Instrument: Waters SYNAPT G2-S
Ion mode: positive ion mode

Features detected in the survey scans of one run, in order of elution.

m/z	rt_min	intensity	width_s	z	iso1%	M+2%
595.874	8.57	2.1e3	67	-	-	-
333.147	8.57	2.0e3	227	-	-	-
253.142	8.57	1.9e3	24	-	-	-
133.068	8.63	2.5e3	302	-	-	-
691.492	8.63	2.3e3	58	-	-	-
533.341	8.63	2.2e3	61	-	-	-
632.396	8.63	2.0e3	32	-	-	-
151.097	8.63	2.0e3	52	-	-	-
673.484	8.68	2.9e3	267	-	-	-
610.184	8.68	2.7e3	87	-	-	-
383.279	8.68	2.2e3	270	-	-	-
936.568	8.68	2.1e3	283	-	-	-
216.129	8.68	2.0e3	38	-	-	-
650.968	8.68	2.0e3	29	-	-	-
409.182	8.75	2.7e3	582	-	-	-
561.449	8.80	3.7e3	79	-	-	-
749.463	8.80	2.5e3	229	-	-	-
799.557	8.80	2.3e3	93	-	-	-
740.464	8.80	2.0e3	29	-	-	-
81.070	8.86	1.9e3	26	-	-	-
407.337	8.91	2.2e3	15	-	-	-
249.184	8.91	2.1e3	50	-	-	-
169.117	8.91	2.1e3	67	-	-	-
548.613	8.96	3.0e3	69	-	-	-
194.119	9.01	2.9e3	63	-	-	-
519.391	9.01	2.8e3	125	-	-	-
533.456	9.06	3.0e3	38	-	-	-
587.464	9.06	2.8e3	24	-	-	-
578.422	9.06	2.4e3	90	-	-	-
756.535	9.06	2.3e3	99	-	-	-
689.426	9.06	2.1e3	61	-	-	-
241.204	9.06	2.0e3	15	-	-	-
603.438	9.11	4.6e3	41	1	48	-
670.625	9.11	2.7e3	67	-	-	-
604.411	9.11	2.4e3	18	-	-	-
719.947	9.11	1.9e3	53	-	-	-
638.608	9.16	4.7e3	64	-	-	-
516.302	9.29	6.0e3	20	-	-	-
301.218	9.29	5.1e3	23	-	-	-
509.456	9.29	3.9e3	139	-	-	-
547.471	9.29	3.6e3	142	-	-	-
521.456	9.29	3.2e3	136	-	-	-
503.328	9.29	3.2e3	666	-	-	-
441.323	9.29	2.4e3	17	-	-	-
393.209	9.29	2.2e3	23	-	-	-
538.538	9.34	3.6e3	78	-	-	-
717.465	9.34	2.2e3	215	-	-	-
261.148	9.44	2.1e3	52	-	-	-
750.519	9.49	4.1e3	35	-	-	-
722.502	9.49	3.5e3	171	-	-	-
736.492	9.49	2.6e3	23	-	-	-
210.160	9.49	2.5e3	533	-	-	-
194.118	9.54	2.7e3	29	-	-	-
312.168	9.54	2.3e3	32	-	-	-
749.038	9.59	2.6e3	148	-	-	-
778.045	9.59	2.4e3	84	-	-	-
603.908	9.59	2.3e3	26	-	-	-
548.393	9.59	2.2e3	38	-	-	-
383.278	9.59	2.1e3	23	-	-	-
587.464	9.64	3.0e3	58	-	-	-
519.378	9.64	2.7e3	90	-	-	-
497.376	9.64	2.5e3	299	-	-	-
503.309	9.64	2.3e3	41	-	-	-
661.494	9.72	2.3e3	49	-	-	-
392.289	9.72	2.2e3	127	-	-	-
559.517	9.77	4.9e3	99	1	43	-
575.490	9.77	3.3e3	84	-	-	-
536.613	9.77	2.9e3	64	-	-	-
132.102	9.77	2.5e3	229	-	-	-
169.117	9.77	2.2e3	35	-	-	-
623.889	9.77	2.1e3	29	-	-	-
740.464	9.77	1.9e3	23	-	-	-
892.541	9.82	2.1e3	29	-	-	-
497.373	9.82	2.1e3	58	-	-	-
655.469	9.87	2.8e3	87	-	-	-
740.568	9.87	2.6e3	67	-	-	-
151.097	9.87	2.3e3	41	-	-	-
980.595	9.87	2.1e3	29	-	-	-
535.469	9.92	3.4e3	133	-	-	-
195.149	9.92	2.4e3	411	-	-	-
814.575	9.92	2.3e3	98	-	-	-
460.277	9.92	2.2e3	99	-	-	-
676.422	9.92	2.0e3	29	-	-	-
471.331	9.97	2.2e3	151	-	-	-
996.604	9.97	1.9e3	21	-	-	-
640.536	10.02	2.0e3	49	-	-	-
714.474	10.07	2.3e3	55	-	-	-
302.248	10.07	2.3e3	165	-	-	-
614.483	10.07	2.2e3	46	-	-	-
135.044	10.07	2.2e3	43	-	-	-
317.115	10.12	3.6e3	238	-	-	-
575.467	10.12	3.2e3	87	-	-	-
936.568	10.12	2.0e3	52	-	-	-
407.336	10.20	2.3e3	52	-	-	-
503.320	10.20	2.2e3	20	-	-	-
327.078	10.20	2.1e3	47	-	-	-
383.279	10.20	2.0e3	23	-	-	-
355.221	10.20	1.9e3	26	-	-	-
172.095	10.25	2.8e3	232	-	-	-
365.161	10.25	2.5e3	504	-	-	-
584.473	10.25	2.1e3	23	-	-	-
656.534	10.25	2.0e3	46	-	-	-
560.327	10.30	2.7e3	527	-	-	-
689.427	10.30	2.0e3	26	-	-	-
682.634	10.35	2.8e3	61	-	-	-
453.211	10.35	2.1e3	41	-	-	-
252.145	10.40	3.4e3	232	-	-	-
266.172	10.40	2.3e3	206	-	-	-
225.180	10.40	2.2e3	18	-	-	-
519.385	10.45	2.6e3	47	-	-	-
736.492	10.45	2.1e3	38	-	-	-
331.215	10.45	1.9e3	15	-	-	-
472.287	10.50	2.8e3	171	-	-	-
333.147	10.50	2.2e3	104	-	-	-
360.324	10.50	2.2e3	72	-	-	-
600.468	10.50	2.0e3	21	-	-	-
437.313	10.56	2.7e3	232	-	-	-
661.491	10.56	2.5e3	55	-	-	-
579.863	10.56	2.1e3	78	-	-	-
651.469	10.61	2.3e3	52	-	-	-
521.455	10.61	2.2e3	46	-	-	-
729.505	10.68	2.2e3	87	-	-	-
687.202	10.73	2.7e3	61	-	-	-
604.411	10.73	2.4e3	32	-	-	-
262.113	10.79	3.6e3	238	-	-	-
601.476	10.79	2.5e3	79	-	-	-
385.234	10.79	2.2e3	209	-	-	-
489.360	10.79	2.2e3	73	-	-	-
363.310	10.79	2.1e3	61	-	-	-
353.267	10.79	2.1e3	35	-	-	-
584.473	10.79	2.0e3	40	-	-	-
548.393	10.84	2.9e3	20	-	-	-
121.966	10.84	2.1e3	49	-	-	-
427.283	10.89	2.3e3	203	-	-	-
977.777	10.89	2.3e3	24	-	-	-
411.310	10.89	2.3e3	81	-	-	-
441.325	10.94	2.5e3	73	-	-	-
749.463	10.94	2.4e3	75	-	-	-
503.308	10.94	2.2e3	67	-	-	-
892.541	10.94	2.0e3	49	-	-	-
617.452	10.99	3.4e3	168	-	-	-
519.385	10.99	2.6e3	44	-	-	-
135.044	10.99	2.2e3	50	-	-	-
133.101	10.99	2.2e3	110	-	-	-
533.454	10.99	2.2e3	26	-	-	-
365.277	11.04	4.7e3	247	-	-	-
799.558	11.04	2.2e3	23	-	-	-
383.279	11.04	2.2e3	116	-	-	-
151.097	11.04	2.0e3	99	-	-	-
194.119	11.09	2.7e3	32	-	-	-
841.638	11.09	2.5e3	67	-	-	-
640.535	11.09	2.1e3	64	-	-	-
650.969	11.09	2.0e3	26	-	-	-
261.148	11.17	2.2e3	61	-	-	-
327.078	11.17	2.0e3	38	-	-	-
533.341	11.22	2.3e3	32	-	-	-
693.621	11.22	2.1e3	76	-	-	-
167.118	11.22	2.0e3	32	-	-	-
603.908	11.27	2.4e3	90	-	-	-
857.603	11.32	2.3e3	98	-	-	-
744.581	11.32	2.3e3	87	-	-	-
980.593	11.32	2.2e3	84	-	-	-
773.616	11.32	2.1e3	26	-	-	-
226.180	11.37	2.6e3	226	-	-	-
109.076	11.37	2.3e3	58	-	-	-
740.567	11.37	2.2e3	46	-	-	-
559.517	11.37	2.1e3	29	-	-	-
200.074	11.42	3.3e3	238	-	-	-
590.483	11.47	2.9e3	76	-	-	-
579.862	11.47	2.2e3	17	-	-	-
494.565	11.47	1.9e3	20	-	-	-
606.459	11.52	3.9e3	133	-	-	-
576.477	11.52	3.1e3	102	-	-	-
312.167	11.52	2.5e3	121	-	-	-
892.542	11.57	2.2e3	58	-	-	-
241.203	11.57	2.1e3	41	-	-	-
407.337	11.57	2.1e3	78	-	-	-
670.561	11.65	2.5e3	32	-	-	-
447.345	11.65	2.4e3	145	-	-	-
609.281	11.65	2.3e3	168	-	-	-
516.302	11.65	2.1e3	26	-	-	-
623.888	11.70	2.5e3	96	-	-	-
267.158	11.70	2.3e3	203	-	-	-
336.129	11.75	2.7e3	232	-	-	-
617.457	11.75	2.3e3	15	-	-	-
421.335	11.75	2.2e3	44	-	-	-
360.324	11.75	2.0e3	46	-	-	-
172.170	11.80	2.3e3	209	-	-	-
584.473	11.80	2.2e3	26	-	-	-
194.118	11.85	3.0e3	41	-	-	-
550.490	11.85	2.7e3	69	-	-	-
714.474	11.85	2.1e3	47	-	-	-
464.836	11.95	3.9e3	241	2	81	-
538.521	11.95	2.7e3	67	-	-	-
548.393	11.95	2.0e3	32	-	-	-
560.503	12.00	3.9e3	90	-	-	-
666.638	12.00	2.7e3	29	-	-	-
665.531	12.05	3.4e3	119	-	-	-
648.438	12.05	2.5e3	168	-	-	-
469.355	12.05	2.3e3	52	-	-	-
